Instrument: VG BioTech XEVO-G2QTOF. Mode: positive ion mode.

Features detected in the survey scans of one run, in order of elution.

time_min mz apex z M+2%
4.88 651.209 9.1e2 - -
4.88 602.238 4.4e2 - -
4.89 630.199 8.8e2 - -
4.89 835.276 5.2e2 - -
4.89 1274.381 3.7e2 1 -
4.89 501.219 5.4e2 1 -
4.90 581.211 3.8e2 - -
4.90 483.197 6.9e2 - -
4.90 301.629 3.6e2 - -
4.91 439.191 8.2e2 - -
4.91 511.199 7.6e2 - -
4.91 359.281 5.7e2 - -
4.91 483.205 7.7e2 1 -
4.91 778.249 5.4e2 - -
4.92 421.184 9.0e2 - -
4.92 495.164 5.3e2 - -
4.92 163.040 4.8e2 - -
4.92 618.248 4.7e2 1 -
4.92 133.101 8.9e2 - -
4.92 192.147 4.4e2 - -
4.93 581.223 4.1e2 - -
4.93 511.189 6.3e2 - -
4.93 618.232 9.6e2 - -
4.94 457.203 8.7e2 - -
4.94 527.194 3.8e2 - -
4.94 618.242 5.1e2 - -
4.95 130.967 5.2e2 - -
4.95 835.284 5.7e2 - -
4.95 630.267 3.5e2 - -
4.96 158.004 4.6e2 - -
4.96 836.281 4.3e2 - -
4.97 211.168 7.1e2 - -
4.97 158.003 5.4e2 - -
4.97 835.271 4.9e2 1 -
4.97 186.956 3.8e2 - -
4.98 211.171 6.0e2 - -
4.98 112.017 4.2e2 - -
4.99 835.293 5.3e2 - -
4.99 565.217 5.6e2 - -
5.00 834.259 4.5e2 - -
5.00 110.021 4.1e2 - -
5.00 628.173 4.3e2 - -
5.00 128.950 4.2e2 - -
5.00 648.195 3.5e2 - -
5.00 545.184 4.3e2 - -
5.01 491.177 9.0e2 - -
5.01 547.188 6.0e2 - -
5.01 547.208 7.1e2 - -
5.01 610.165 5.8e2 - -
5.01 393.244 3.6e2 - -
5.02 481.186 7.5e2 - -
5.02 1171.351 4.3e2 - -
5.02 777.253 4.2e2 - -
5.02 1171.376 6.7e2 - -
5.03 628.183 5.4e2 - -
5.03 1151.378 5.8e2 - -
5.03 628.156 4.1e2 1 -
5.03 628.170 6.1e2 1 -
5.03 1171.336 4.6e2 - -
5.04 589.139 7.2e2 1 -
5.04 492.177 5.8e2 - -
5.04 511.182 8.2e2 - -
5.04 163.039 5.9e2 - -
5.04 666.186 1.0e3 - -
5.04 581.206 4.2e2 - -
5.04 589.126 3.9e2 - -
5.05 589.147 8.5e2 - -
5.05 586.245 5.7e2 1 -
5.05 1071.386 3.5e2 1 -
5.05 1053.361 3.5e2 - -
5.05 209.153 3.6e2 - -
5.06 1071.402 4.7e2 - -
5.06 163.037 5.7e2 - -
5.06 590.141 3.7e2 - -
5.06 195.137 4.6e2 - -
5.06 761.122 4.2e2 - -
5.07 628.162 7.3e2 1 -
5.07 439.177 5.6e2 - -
5.07 530.198 3.6e2 - -
5.07 628.173 4.5e2 1 -
5.07 1252.308 3.9e2 - -
5.08 1153.363 5.2e2 - -
5.08 1171.333 3.6e2 - -
5.08 610.151 8.8e2 - -
5.08 726.377 3.5e2 - -
5.08 547.211 6.3e2 - -
5.08 610.158 7.9e2 - -
5.08 763.131 5.9e2 - -
5.08 481.180 4.7e2 - -
5.08 492.166 4.3e2 - -
5.09 725.377 8.1e2 1 -
5.09 485.252 6.3e2 1 -
5.09 648.163 3.6e2 1 -
5.09 497.218 1.0e3 - -
5.09 457.209 4.9e2 - -
5.09 547.204 5.2e2 - -
5.09 1169.333 4.9e2 - -
5.09 492.183 3.9e2 - -
5.10 1151.375 5.8e2 - -
5.10 192.148 3.9e2 - -
5.10 628.171 4.7e2 - -
5.10 595.200 3.6e2 - -
5.11 1249.299 6.7e2 1 -
5.11 158.961 6.0e2 - -
5.11 763.143 4.0e2 - -
5.11 111.020 3.9e2 - -
5.11 1152.337 3.6e2 - -
5.11 595.185 7.1e2 - -
5.11 1256.391 6.1e2 1 -
5.11 663.102 3.8e2 1 -
5.12 1256.353 8.7e2 1 -
5.12 591.137 4.5e2 - -
5.12 521.200 4.0e2 - -
5.12 1135.333 4.3e2 - -
5.12 540.217 3.5e2 - -
5.12 637.169 6.2e2 - -
5.12 1121.342 4.7e2 - -
5.12 663.123 4.1e2 - -
5.13 539.211 1.1e3 - -
5.13 643.184 4.1e2 - -
5.13 497.225 4.4e2 - -
5.13 111.019 4.2e2 - -
5.13 525.171 4.9e2 - -
5.13 1231.299 4.2e2 - -
5.13 550.202 8.7e2 - -
5.13 637.182 4.2e2 - -
5.14 610.152 5.8e2 - -
5.14 483.195 5.2e2 - -
5.14 1020.375 4.7e2 - -
5.14 1134.338 9.5e2 - -
5.14 1256.349 6.3e2 - -
5.14 464.188 3.8e2 - -
5.14 1133.349 8.3e2 - -
5.14 1117.357 4.1e2 - -
5.14 512.193 7.1e2 - -
5.14 1134.312 4.4e2 - -
5.14 626.255 4.5e2 - -
5.15 379.107 4.8e2 - -
5.15 528.190 4.6e2 - -
5.15 1257.356 4.4e2 - -
5.15 591.144 7.2e2 - -
5.15 625.143 5.1e2 - -
5.15 333.098 5.1e2 1 -
5.15 1121.375 4.2e2 - -
5.15 483.202 4.0e2 - -
5.15 623.142 8.0e2 - -
5.15 643.190 6.1e2 1 -
5.15 626.268 7.0e2 - -
5.15 528.200 5.5e2 - -
5.15 509.121 5.2e2 - -
5.16 581.209 9.4e2 - -
5.16 550.209 8.9e2 - -
5.16 537.221 6.2e2 - -
5.16 551.221 3.9e2 - -
5.16 1089.381 7.4e2 1 32
5.16 663.115 8.3e2 - -
5.16 591.135 5.9e2 - -
5.17 483.200 4.5e2 - -
5.17 581.203 9.0e2 - -
5.17 1090.393 3.7e2 1 -
5.17 566.191 3.6e2 - -
5.17 598.234 3.6e2 - -
5.17 610.161 3.9e2 - -
5.17 538.215 5.1e2 - -
5.17 362.088 4.8e2 - -
5.17 525.178 4.6e2 - -
5.17 483.191 4.4e2 - -
5.17 1089.357 4.3e2 - -
5.17 158.961 4.0e2 - -
5.18 626.262 7.6e2 - -
5.18 664.117 5.1e2 - -
5.18 527.195 9.0e2 - -
5.18 550.196 4.2e2 - -
5.18 163.037 5.2e2 - -
5.18 537.216 9.4e2 - -
5.18 643.186 5.6e2 - -
5.19 626.270 4.6e2 1 -
5.19 1116.307 6.1e2 - -
5.19 818.282 4.1e2 1 -
5.19 565.209 8.5e2 - -
5.19 111.020 5.6e2 - -
5.19 663.135 4.2e2 - -
5.20 439.283 7.7e2 - -
5.20 1116.317 7.1e2 - -
5.22 1115.346 4.6e2 - -
5.23 554.245 6.9e2 - -
5.23 1133.337 5.9e2 - -
5.23 630.281 5.3e2 - -
5.23 590.281 3.9e2 - -
5.23 594.254 3.7e2 - -
5.23 525.184 5.1e2 - -
5.23 1019.353 6.8e2 - -
5.23 611.179 5.0e2 - -
5.23 612.267 4.1e2 - -
5.23 1115.337 7.8e2 1 -
5.23 512.211 3.7e2 - -
5.24 643.198 4.4e2 - -
5.24 492.163 3.8e2 - -
5.24 623.142 6.7e2 - -
5.24 1115.300 5.6e2 - -
